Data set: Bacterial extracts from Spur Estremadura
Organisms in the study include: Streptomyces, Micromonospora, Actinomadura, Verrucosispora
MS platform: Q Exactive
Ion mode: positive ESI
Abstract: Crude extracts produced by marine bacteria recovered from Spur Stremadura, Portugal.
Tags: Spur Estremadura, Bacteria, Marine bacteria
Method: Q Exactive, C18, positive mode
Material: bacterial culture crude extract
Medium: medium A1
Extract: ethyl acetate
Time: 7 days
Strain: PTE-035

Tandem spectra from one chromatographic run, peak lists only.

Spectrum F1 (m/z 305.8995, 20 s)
1. {180.8889, 18}
2. {181.8879, 8}
3. {182.0809, 6}
4. {197.8902, 26}
5. {198.8920, 24}
6. {208.8830, 59}
7. {210.8844, 19}
8. {215.9010, 7}
9. {216.9020, 7}
10. {226.8934, 100}
11. {228.8962, 18}
12. {236.8785, 18}
13. {253.8808, 18}
14. {254.8838, 32}

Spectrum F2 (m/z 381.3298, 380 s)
1. {90.9771, 1}
2. {113.0171, 1}
3. {129.0480, 13}
4. {131.0273, 2}
5. {145.0428, 15}
6. {147.0214, 1}
7. {173.0600, 1}
8. {220.1775, 1}
9. {340.1148, 2}
10. {345.2708, 1}
11. {347.2867, 2}
12. {363.3189, 7}
13. {365.2986, 4}
14. {381.3294, 100}

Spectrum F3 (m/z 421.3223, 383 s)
1. {80.9484, 5}
2. {85.1017, 56}
3. {86.1052, 20}
4. {90.9770, 5}
5. {127.1485, 4}
6. {149.0233, 100}
7. {150.0267, 79}
8. {151.0282, 39}
9. {167.0334, 6}
10. {305.7957, 5}
11. {305.8268, 7}
12. {305.8562, 7}
13. {339.1104, 4}
14. {341.2663, 43}

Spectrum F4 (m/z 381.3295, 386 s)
1. {113.0168, 1}
2. {129.0479, 12}
3. {131.0272, 2}
4. {145.0428, 15}
5. {147.0220, 1}
6. {340.3564, 1}
7. {345.2700, 1}
8. {347.2870, 2}
9. {363.3186, 6}
10. {365.2975, 3}
11. {381.3294, 100}

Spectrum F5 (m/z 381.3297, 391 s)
1. {95.0163, 1}
2. {113.0169, 1}
3. {129.0480, 13}
4. {131.0270, 3}
5. {145.0428, 16}
6. {147.0220, 1}
7. {340.3552, 2}
8. {345.2733, 1}
9. {347.2879, 2}
10. {363.3190, 7}
11. {365.2978, 3}
12. {381.3295, 100}

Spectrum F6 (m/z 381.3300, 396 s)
1. {88.0759, 1}
2. {95.0166, 1}
3. {113.0167, 1}
4. {129.0479, 11}
5. {131.0271, 2}
6. {145.0427, 15}
7. {147.0217, 1}
8. {149.1319, 1}
9. {340.3571, 14}
10. {345.2729, 1}
11. {347.2872, 2}
12. {363.3190, 7}
13. {365.2979, 4}
14. {381.3293, 100}

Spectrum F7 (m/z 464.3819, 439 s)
1. {85.1017, 17}
2. {127.1118, 7}
3. {149.0233, 100}
4. {167.0336, 14}

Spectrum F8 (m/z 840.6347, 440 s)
1. {85.1016, 12}
2. {149.0233, 100}
3. {167.0338, 24}
4. {205.0858, 4}
5. {307.1906, 4}

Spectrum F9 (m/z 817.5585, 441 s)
1. {189.0156, 6}
2. {329.1722, 12}
3. {371.2192, 58}
4. {469.3288, 100}

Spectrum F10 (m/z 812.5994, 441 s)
1. {85.1017, 12}
2. {149.0234, 100}
3. {167.0339, 16}
4. {205.0861, 4}

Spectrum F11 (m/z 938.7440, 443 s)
1. {85.1017, 14}
2. {141.1636, 4}
3. {149.0233, 100}
4. {167.0339, 26}
5. {307.1887, 3}
6. {447.3458, 5}

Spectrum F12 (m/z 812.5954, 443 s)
1. {85.1018, 14}
2. {117.0911, 3}
3. {149.0234, 100}
4. {167.0340, 14}
